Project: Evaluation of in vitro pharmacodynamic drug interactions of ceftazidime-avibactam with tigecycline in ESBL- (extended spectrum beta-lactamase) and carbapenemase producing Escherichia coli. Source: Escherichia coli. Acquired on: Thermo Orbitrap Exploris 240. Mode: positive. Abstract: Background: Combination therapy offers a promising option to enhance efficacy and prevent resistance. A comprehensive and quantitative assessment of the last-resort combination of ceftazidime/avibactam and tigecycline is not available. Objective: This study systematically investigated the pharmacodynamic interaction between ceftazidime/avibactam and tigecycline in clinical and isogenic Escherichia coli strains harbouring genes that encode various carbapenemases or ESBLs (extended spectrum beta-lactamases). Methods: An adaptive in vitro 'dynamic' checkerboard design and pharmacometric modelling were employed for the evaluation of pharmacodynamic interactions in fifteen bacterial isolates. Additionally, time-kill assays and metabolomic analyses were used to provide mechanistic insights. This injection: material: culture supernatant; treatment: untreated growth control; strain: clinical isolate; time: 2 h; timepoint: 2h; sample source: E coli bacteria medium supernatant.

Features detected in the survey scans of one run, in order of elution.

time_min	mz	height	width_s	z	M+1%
1.04	641.422	6.3e5	8	1	47
1.04	179.118	5.6e5	8	-	-
1.04	302.207	5.4e5	20	-	-
1.04	653.421	5.2e5	8	-	-
1.04	536.305	5.1e5	11	-	-
1.04	513.267	4.9e5	20	-	-
1.06	314.207	3.6e6	19	1	23
1.06	665.420	6.5e5	8	-	-
1.07	338.205	2.1e6	15	1	19
1.09	242.186	3.1e6	22	-	-
1.09	354.178	1.4e6	20	1	16
1.09	263.142	8.5e5	15	-	-
1.11	263.138	8.6e5	32	-	-
1.11	544.370	6.7e5	14	1	32
1.12	88.112	6.0e5	31	-	-
1.18	155.081	1.5e6	19	1	9
1.18	104.070	1.2e6	85	-	-
1.21	147.113	8.2e5	112	-	-
1.29	594.397	5.7e5	27	1	33
1.38	299.233	5.4e5	6	-	-
1.40	252.147	8.6e5	19	-	-
1.41	354.238	1.1e6	5	-	-
1.41	347.232	7.0e5	5	-	-
1.41	144.982	5.1e5	6	-	-
1.43	315.227	1.3e6	4	1	11
1.43	333.216	4.9e5	7	1	24
1.44	340.223	5.2e6	5	1	17
1.44	370.270	3.0e6	5	1	25
1.44	341.207	5.9e5	5	-	-
1.44	378.179	5.0e5	5	-	-
1.44	362.205	4.8e5	5	-	-
1.46	297.217	1.9e6	5	1	16
1.46	380.254	6.3e5	5	-	-
1.47	301.212	2.9e6	6	1	17
1.47	283.201	5.6e5	5	-	-
1.47	400.280	5.4e5	5	-	-
1.49	154.086	5.1e6	18	1	10
1.49	304.299	3.4e6	31	1	21
1.49	327.191	1.2e6	5	1	19
1.49	398.228	6.4e5	5	-	-
1.50	356.254	3.5e6	5	1	20
1.50	195.113	2.1e6	5	1	10
1.50	344.243	7.2e5	4	-	-
1.52	144.102	5.3e6	5	-	-
1.52	325.175	2.2e6	4	-	-
1.52	467.322	2.0e6	4	1	21
1.52	365.186	1.7e6	4	-	-
1.52	386.265	9.6e5	4	-	-
1.52	112.112	9.5e5	5	-	-
1.52	411.231	5.8e5	4	-	-
1.52	251.142	4.8e5	23	-	-
1.54	368.254	5.2e6	4	1	17
1.54	331.201	4.5e6	4	1	17
1.54	287.196	3.4e6	6	1	20
1.54	335.196	8.1e5	6	-	-
1.54	239.149	5.9e5	6	-	-
1.54	317.185	5.6e5	5	-	-
1.54	352.223	5.1e5	5	-	-
1.55	192.102	6.2e6	3	-	-
1.55	191.154	4.5e6	4	-	-
1.55	243.170	3.5e6	3	-	-
1.55	363.227	2.1e6	5	-	-
1.55	323.142	2.1e6	3	-	-
1.55	202.086	2.1e6	3	-	-
1.55	453.307	1.9e6	5	1	17
1.55	311.160	1.8e6	4	-	-
1.55	312.191	1.6e6	6	1	13
1.55	294.181	1.6e6	5	-	-
1.55	321.180	1.4e6	6	-	-
1.55	397.212	1.2e6	4	-	-
1.55	181.133	1.2e6	5	-	-
1.55	372.249	1.1e6	4	-	-
1.55	349.212	1.1e6	5	-	-
1.55	402.238	9.5e5	5	1	29
1.55	339.170	9.1e5	5	-	-
1.55	288.289	8.3e5	5	-	-
1.55	384.249	6.8e5	5	-	-
1.55	179.154	6.7e5	3	-	-
1.55	428.275	5.4e5	5	-	-
1.55	195.122	5.2e5	8	-	-
1.55	269.186	5.1e5	6	-	-
1.55	536.344	5.1e5	6	-	-
1.55	362.207	5.0e5	4	-	-
1.57	275.142	6.7e6	4	1	10
1.57	172.042	4.9e6	3	-	-
1.57	261.123	4.2e6	4	-	-
1.57	213.123	3.9e6	4	-	-
1.57	358.233	1.8e6	4	-	-
1.57	273.181	1.7e6	4	-	-
1.57	370.233	1.2e6	4	-	-
1.57	239.139	1.2e6	9	-	-
1.57	319.169	6.9e5	5	-	-
1.57	295.162	6.8e5	6	-	-
1.57	167.081	6.2e5	6	-	-
1.57	326.153	5.9e5	4	-	-
1.57	336.228	5.8e5	3	-	-
1.57	614.411	5.7e5	4	-	-
1.57	346.180	5.5e5	3	-	-
1.57	148.112	5.0e5	4	-	-
1.57	380.216	4.8e5	5	-	-
1.58	163.123	1.2e6	6	-	-
1.60	373.197	1.0e6	7	1	23
1.60	246.242	7.9e5	5	-	-
1.60	86.060	6.7e5	7	-	-
1.60	171.113	6.1e5	6	-	-
1.61	243.149	1.6e6	6	1	21
1.63	603.359	2.4e6	4	1	29
1.63	170.117	1.9e6	6	-	-
1.63	381.163	1.8e6	5	-	-
1.63	280.165	1.6e6	6	1	16
1.63	397.137	1.3e6	5	1	19
1.64	243.170	2.2e6	4	-	-
1.64	515.343	1.3e6	3	1	25
1.64	359.217	1.1e6	4	-	-
1.64	341.170	9.9e5	4	-	-
1.64	279.132	9.2e5	6	-	-
1.64	309.121	6.6e5	3	-	-
1.64	381.199	5.3e5	4	-	-
1.66	340.223	5.9e6	4	1	19
1.66	257.149	4.1e6	6	-	-
1.66	416.239	3.3e6	5	-	-
1.66	271.165	3.1e6	6	-	-
1.66	329.207	2.8e6	4	-	-
1.66	169.097	7.2e5	7	-	-
1.66	140.070	5.7e5	7	-	-
1.66	437.275	5.0e5	6	-	-
1.67	215.139	5.6e6	8	1	11
1.67	344.218	5.4e6	4	1	17
1.67	291.134	5.3e6	4	-	-
1.67	552.338	4.9e6	4	-	-
1.67	315.191	4.1e6	4	-	-
1.67	343.186	4.0e6	3	-	-
1.67	402.223	2.9e6	5	1	18
1.67	345.202	2.7e6	4	-	-
1.67	293.149	2.6e6	4	-	-
1.67	158.117	2.4e6	5	-	-
1.67	326.171	2.3e6	4	-	-
1.67	414.260	2.1e6	4	-	-
1.67	400.244	2.0e6	4	-	-
1.67	349.175	2.0e6	3	-	-
1.67	208.097	1.9e6	3	-	-
1.67	312.192	1.9e6	5	-	-
1.67	411.260	1.9e6	5	-	-
1.67	313.175	1.7e6	4	-	-
1.67	402.238	1.6e6	3	-	-
1.67	363.191	1.5e6	4	-	-
1.67	420.249	1.5e6	4	-	-
1.67	406.233	1.5e6	4	-	-
1.67	329.170	1.5e6	12	-	-
1.67	172.097	1.4e6	4	-	-
1.67	352.222	1.3e6	5	-	-
1.67	331.186	1.0e6	5	-	-
1.67	285.180	1.0e6	5	-	-
1.67	254.150	9.7e5	6	-	-
1.67	385.244	9.6e5	7	-	-
1.67	323.160	9.5e5	3	-	-
1.67	354.202	9.2e5	6	-	-
1.67	214.107	8.5e5	4	-	-
1.67	478.254	8.5e5	7	-	-
1.67	314.171	8.2e5	7	-	-
1.67	327.191	8.2e5	5	-	-
1.67	228.123	7.9e5	4	-	-
1.67	358.176	7.7e5	4	-	-
1.67	368.218	7.5e5	3	-	-
1.67	388.223	7.4e5	3	-	-
1.67	156.102	7.1e5	7	-	-
1.67	464.238	6.6e5	7	-	-
1.67	195.076	6.5e5	6	-	-
1.67	515.307	6.2e5	3	-	-
1.67	450.223	6.0e5	6	-	-
1.67	425.276	6.0e5	8	-	-
1.67	303.170	5.9e5	6	-	-
1.67	471.281	5.7e5	31	-	-
1.67	249.123	5.1e5	7	-	-
1.67	310.176	5.1e5	6	-	-
1.69	324.191	5.6e6	4	-	-
1.69	72.081	5.2e6	6	-	-
1.69	247.111	5.0e6	4	-	-
1.69	328.186	4.6e6	5	-	-
1.69	225.123	4.6e6	4	-	-
1.69	183.091	4.3e6	3	-	-
1.69	295.111	4.1e6	6	-	-
1.69	390.202	3.8e6	4	-	-
1.69	211.108	3.8e6	5	-	-
1.69	261.090	3.4e6	4	-	-
1.69	370.197	3.1e6	4	-	-
1.69	183.113	3.1e6	4	-	-
1.69	669.381	3.1e6	5	-	-
1.69	201.123	3.0e6	4	-	-
1.69	338.207	2.7e6	4	-	-
1.69	598.344	2.6e6	5	-	-
1.69	452.217	2.3e6	4	-	-
1.69	244.137	2.3e6	4	-	-
1.69	290.113	2.3e6	3	-	-
1.69	242.150	2.1e6	3	-	-
1.69	600.396	2.1e6	5	-	-
1.69	570.349	2.0e6	5	-	-
1.69	378.148	1.9e6	3	-	-
1.69	277.154	1.8e6	4	-	-
1.69	782.501	1.8e6	3	-	-
1.69	137.107	1.7e6	7	-	-
1.69	372.212	1.7e6	4	-	-
1.69	189.102	1.5e6	4	-	-
1.69	377.170	1.5e6	3	-	-
1.69	235.108	1.5e6	4	-	-
1.69	699.464	1.5e6	6	-	-
1.69	408.213	1.4e6	8	-	-
1.69	364.184	1.4e6	4	-	-
1.69	365.170	1.3e6	5	-	-
1.69	371.229	1.3e6	4	-	-
1.69	167.081	1.2e6	3	-	-
1.69	346.176	1.2e6	4	-	-
1.69	570.313	1.2e6	3	-	-
1.69	200.111	1.2e6	7	-	-
1.69	228.134	1.1e6	6	-	-
1.69	337.223	1.1e6	6	-	-
1.69	380.158	1.0e6	4	-	-
1.69	365.207	1.0e6	5	-	-
1.69	287.160	1.0e6	6	-	-
1.69	97.039	9.6e5	5	-	-
1.69	215.118	8.8e5	6	-	-
1.69	657.417	8.4e5	4	-	-
1.69	519.245	7.8e5	5	-	-
1.69	747.391	7.6e5	4	-	-
1.69	182.081	7.5e5	8	-	-
1.69	378.201	7.3e5	3	-	-
1.69	418.198	7.2e5	8	-	-
1.69	233.095	6.7e5	5	-	-
1.69	322.176	6.7e5	6	-	-
1.69	129.102	6.4e5	5	-	-
1.69	634.380	6.4e5	5	-	-
1.69	273.127	6.0e5	6	-	-
1.69	84.043	5.9e5	5	-	-
1.69	394.175	5.6e5	5	-	-
1.69	303.191	5.3e5	5	-	-
1.69	148.060	4.9e5	35	-	-
1.71	489.274	4.7e6	3	1	25
1.71	620.364	3.7e6	4	1	35
1.71	572.365	2.4e6	6	1	31
1.71	229.118	2.4e6	7	1	9
1.71	443.323	2.3e6	3	1	18
1.71	669.417	2.1e6	5	-	-
1.71	683.433	2.0e6	5	1	45
1.71	126.055	2.0e6	5	-	-
1.71	455.322	1.8e6	4	-	-
1.71	685.449	1.7e6	6	-	-
1.71	60.044	1.3e6	12	-	-
1.71	259.107	1.3e6	5	-	-
1.71	482.297	1.2e6	5	-	-
1.71	618.351	1.2e6	7	-	-
1.71	310.212	9.9e5	4	-	-
1.71	249.159	9.7e5	3	-	-
1.71	150.091	8.8e5	6	-	-
1.71	187.107	6.7e5	7	-	-
1.71	606.349	5.0e5	4	-	-
1.72	185.092	4.7e6	5	-	-
1.72	552.375	1.7e6	6	1	37
1.74	227.102	4.6e6	7	1	13
1.74	406.197	4.4e6	8	1	23
1.74	209.092	2.5e6	7	-	-
1.74	245.192	1.2e6	7	-	-
1.74	303.155	8.1e5	4	-	-
1.74	169.133	7.8e5	7	-	-
1.75	382.139	3.7e6	6	1	20
1.75	782.537	1.8e6	19	1	48
1.75	655.438	1.2e6	15	-	-
1.75	245.177	1.1e6	17	-	-
1.75	364.129	9.9e5	4	-	-
1.75	650.375	9.5e5	7	1	41
1.75	785.556	7.7e5	17	-	-
1.75	626.318	6.9e5	5	-	-
1.75	441.286	6.2e5	9	-	-
1.75	226.119	6.2e5	3	-	-
1.75	263.150	6.1e5	6	-	-
1.75	150.077	4.8e5	5	-	-
1.77	768.522	2.6e6	14	1	46
1.77	881.606	1.4e6	7	1	61
1.77	245.178	9.7e5	24	-	-
1.77	156.113	8.6e5	6	-	-
1.78	129.066	8.9e5	4	-	-
1.78	351.155	5.9e5	8	-	-
1.80	516.339	6.1e5	11	-	-
1.81	360.158	4.8e6	8	1	20
1.81	483.260	6.3e5	7	-	-
1.81	505.302	6.3e5	20	-	-
1.81	175.108	5.8e5	14	-	-
1.81	176.092	5.3e5	6	-	-
1.81	644.441	4.8e5	16	-	-
1.83	100.076	4.6e6	27	-	-
1.83	272.160	2.6e6	12	1	11
1.83	604.337	2.2e6	7	1	30
1.83	227.081	1.9e6	6	-	-
1.83	192.102	1.2e6	7	-	-
1.83	71.085	6.7e5	4	-	-
1.85	179.118	1.2e6	6	-	-
1.85	602.285	9.2e5	8	1	23
1.85	125.107	5.2e5	9	-	-
1.85	259.129	4.8e5	6	-	-
1.86	510.328	1.6e6	44	1	30
1.86	122.073	1.2e6	5	-	-
1.86	218.102	1.1e6	12	-	-
1.86	489.273	1.1e6	6	-	-
1.86	560.401	1.0e6	14	-	-
1.86	167.118	7.7e5	10	-	-
1.88	463.289	2.4e6	13	1	23
1.88	101.107	2.1e6	5	-	-
1.88	137.107	1.9e6	7	1	12
1.88	643.438	1.6e6	16	-	-
1.88	459.260	1.2e6	36	-	-
1.88	479.263	1.2e6	16	1	30
1.88	315.210	8.5e5	27	-	-
1.88	378.148	8.4e5	5	-	-
1.88	247.193	7.3e5	17	-	-
1.88	352.132	7.0e5	6	-	-
1.89	473.275	2.3e6	14	1	29
1.89	323.139	1.9e6	5	-	-
1.89	120.081	1.7e6	9	-	-
1.89	149.107	1.4e6	8	-	-
1.89	195.076	1.3e6	6	-	-
1.89	756.522	9.7e5	14	1	52
1.89	400.255	8.5e5	7	-	-
1.89	212.103	7.6e5	6	-	-
1.89	631.438	6.9e5	15	1	34
1.89	423.260	5.4e5	27	-	-
1.91	122.096	3.6e6	5	-	-
1.91	302.113	2.0e6	6	1	17
1.91	564.302	7.7e5	6	-	-
1.91	667.401	5.7e5	12	-	-
1.92	105.070	4.7e6	5	-	-
1.92	320.124	4.7e6	6	1	16
1.92	784.553	1.5e6	19	-	-
1.92	691.449	8.2e5	8	1	47
1.92	568.333	4.8e5	14	-	-
1.94	487.312	9.2e5	12	1	37
1.95	171.149	1.2e6	44	-	-
1.95	507.242	1.1e6	9	1	22
1.95	582.312	8.5e5	8	-	-
1.95	378.238	8.1e5	9	1	40
1.95	492.289	7.8e5	34	-	-
1.95	434.239	4.8e5	10	-	-
1.97	245.149	4.9e6	16	1	16
1.97	584.364	3.7e6	8	1	35
1.97	227.102	2.8e6	8	1	14
1.97	175.086	6.3e5	6	-	-
1.97	519.244	6.1e5	15	-	-
1.97	201.160	6.1e5	7	-	-
1.98	590.329	9.5e5	13	-	-
1.98	681.417	6.9e5	15	1	47
1.98	87.100	5.6e5	22	-	-
2.00	199.144	2.8e6	65	-	-
2.00	471.244	2.5e6	29	1	22
2.01	340.186	3.8e6	19	1	23
2.01	120.081	1.8e6	7	-	-
2.01	226.118	6.9e5	7	-	-
2.01	324.202	5.5e5	6	-	-
2.03	84.044	4.9e5	18	-	-
2.03	321.111	4.8e5	6	-	-
2.05	440.181	1.5e6	11	1	26
2.05	298.176	1.0e6	8	-	-
2.05	470.297	9.6e5	53	1	25
2.05	339.166	9.4e5	21	-	-
2.06	659.469	4.6e6	15	1	36
2.06	683.433	1.2e6	16	-	-
2.06	371.207	9.9e5	9	-	-
2.06	314.171	8.8e5	12	-	-
2.06	97.076	7.1e5	7	-	-
2.06	390.177	5.6e5	8	-	-
2.08	671.469	3.9e6	15	1	44
2.08	344.240	1.9e6	9	-	-
2.08	719.469	1.6e6	7	1	37
2.08	165.102	1.5e6	8	-	-
2.08	273.126	1.4e6	8	-	-
2.08	622.416	9.7e5	19	-	-
2.08	344.272	8.0e5	7	-	-
2.08	231.162	7.5e5	7	-	-
2.08	675.464	6.5e5	9	-	-
2.08	344.341	5.3e5	9	-	-
2.09	132.102	5.1e6	8	-	-
2.09	366.236	3.9e6	10	1	17
2.09	709.482	3.8e6	7	1	39
2.09	574.417	3.4e6	10	1	34
2.09	345.251	3.0e6	8	-	-
2.09	326.243	9.3e5	8	1	34
2.09	346.143	8.7e5	15	-	-
2.09	76.389	7.6e5	6	-	-
2.09	725.456	7.6e5	8	1	40
2.09	305.170	6.7e5	16	-	-
2.09	679.437	6.0e5	12	1	39
2.11	572.401	6.0e6	11	1	36
2.11	594.396	5.0e6	9	1	32
2.11	588.432	3.7e6	10	1	36
2.11	293.113	2.9e6	6	1	20
2.11	86.095	2.5e6	10	-	-
2.11	86.064	6.8e5	9	-	-
2.11	346.233	4.8e5	35	-	-
2.12	185.165	4.6e6	9	1	11
2.12	382.210	3.6e6	9	1	16
2.12	212.103	9.8e5	6	-	-
2.12	228.417	8.4e5	20	-	-
2.12	247.111	8.2e5	7	-	-
